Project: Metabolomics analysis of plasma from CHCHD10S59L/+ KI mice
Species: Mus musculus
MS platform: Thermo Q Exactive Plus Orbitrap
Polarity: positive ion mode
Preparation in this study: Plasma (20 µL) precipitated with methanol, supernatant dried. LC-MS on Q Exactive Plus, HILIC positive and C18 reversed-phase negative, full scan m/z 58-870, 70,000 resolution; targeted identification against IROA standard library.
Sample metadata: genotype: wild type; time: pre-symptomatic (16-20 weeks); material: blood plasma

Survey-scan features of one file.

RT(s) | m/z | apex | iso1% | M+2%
103 | 298.098 | 1.4e6 | - | -
103 | 356.227 | 8.3e5 | - | -
103 | 436.162 | 8.0e5 | - | -
103 | 165.091 | 4.1e5 | - | -
103 | 338.197 | 2.8e5 | - | -
103 | 162.055 | 5.4e5 | - | -
103 | 182.118 | 2.9e5 | - | -
103 | 199.144 | 5.4e5 | - | -
103 | 102.056 | 4.7e5 | - | -
104 | 116.046 | 1.9e6 | - | -
104 | 95.050 | 4.5e5 | - | -
104 | 138.092 | 1.0e6 | - | -
104 | 468.345 | 3.8e5 | - | -
104 | 103.055 | 2.8e5 | - | -
104 | 121.065 | 6.6e5 | - | -
104 | 259.108 | 1.5e6 | 16 | -
104 | 168.102 | 8.0e5 | 11 | -
104 | 151.076 | 6.6e5 | - | -
105 | 242.187 | 4.9e5 | - | -
106 | 111.081 | 1.4e6 | 7 | -
106 | 142.087 | 7.6e5 | - | -
106 | 187.145 | 1.2e6 | 13 | -
106 | 316.140 | 4.0e5 | - | -
106 | 89.060 | 3.7e5 | - | -
107 | 124.113 | 4.1e5 | - | -
107 | 151.097 | 1.4e6 | - | -
107 | 210.161 | 3.4e5 | - | -
107 | 153.041 | 2.8e5 | - | -
107 | 263.122 | 4.6e5 | 22 | -
108 | 162.076 | 1.2e6 | 8 | -
108 | 485.291 | 3.3e5 | 36 | -
108 | 531.490 | 2.5e5 | 41 | -
109 | 126.055 | 3.5e5 | - | -
109 | 266.114 | 4.3e5 | - | -
109 | 745.500 | 7.4e5 | 66 | 27
109 | 547.521 | 3.7e5 | 38 | -
110 | 273.145 | 6.2e5 | - | -
110 | 262.102 | 4.6e5 | - | -
110 | 446.055 | 2.0e6 | - | -
110 | 444.058 | 1.8e6 | - | -
110 | 713.070 | 1.5e6 | - | -
110 | 715.067 | 1.2e6 | - | -
110 | 711.073 | 1.2e6 | - | -
110 | 336.054 | 1.2e6 | - | -
110 | 177.044 | 9.8e5 | - | -
110 | 179.041 | 9.7e5 | - | -
110 | 393.052 | 7.7e5 | - | -
110 | 442.061 | 7.2e5 | - | -
110 | 391.055 | 6.9e5 | - | -
110 | 717.064 | 6.1e5 | - | -
110 | 450.049 | 5.9e5 | - | -
110 | 287.045 | 5.1e5 | - | -
110 | 395.049 | 4.2e5 | - | -
110 | 389.058 | 3.2e5 | - | -
110 | 181.038 | 3.2e5 | - | -
111 | 503.458 | 2.8e5 | 39 | -
111 | 283.051 | 4.9e5 | - | -
111 | 123.100 | 4.3e5 | - | -
111 | 517.474 | 3.6e5 | 30 | -
111 | 90.056 | 2.0e6 | 3 | -
111 | 519.490 | 6.7e5 | 48 | -
112 | 448.052 | 1.4e6 | - | -
112 | 499.058 | 1.4e6 | - | -
112 | 497.061 | 1.1e6 | - | -
112 | 501.055 | 1.1e6 | - | -
112 | 342.045 | 8.6e5 | - | -
112 | 285.048 | 7.9e5 | - | -
112 | 503.052 | 4.6e5 | - | -
112 | 495.064 | 3.4e5 | - | -
112 | 719.061 | 3.3e5 | - | -
112 | 210.161 | 3.3e5 | - | -
112 | 104.108 | 2.8e5 | - | -
113 | 478.324 | 2.7e5 | 36 | -
113 | 709.076 | 5.7e5 | - | -
113 | 309.112 | 2.8e5 | - | -
113 | 62.038 | 9.9e5 | - | -
114 | 133.086 | 5.7e5 | - | -
114 | 89.060 | 5.2e5 | - | -
114 | 305.260 | 3.6e5 | - | -
114 | 298.348 | 3.5e5 | 25 | -
114 | 773.495 | 3.5e5 | - | -
114 | 112.051 | 3.0e5 | - | -
114 | 251.122 | 2.7e5 | - | -
114 | 775.510 | 2.5e5 | 51 | -
114 | 130.062 | 2.1e6 | - | -
114 | 102.067 | 1.1e6 | - | -
114 | 209.118 | 6.7e5 | - | -
114 | 217.105 | 3.3e5 | - | -
114 | 113.035 | 7.8e5 | - | -
114 | 326.253 | 7.2e5 | - | -
114 | 87.056 | 6.4e5 | - | -
114 | 228.171 | 5.6e5 | - | -
114 | 402.133 | 4.9e5 | 29 | 43
114 | 485.291 | 3.4e5 | - | -
114 | 341.317 | 3.3e5 | - | -
114 | 294.244 | 3.3e5 | - | -
114 | 183.052 | 3.0e5 | - | -
114 | 154.061 | 2.7e5 | - | -
114 | 167.107 | 2.7e5 | - | -
114 | 298.275 | 2.6e5 | - | -
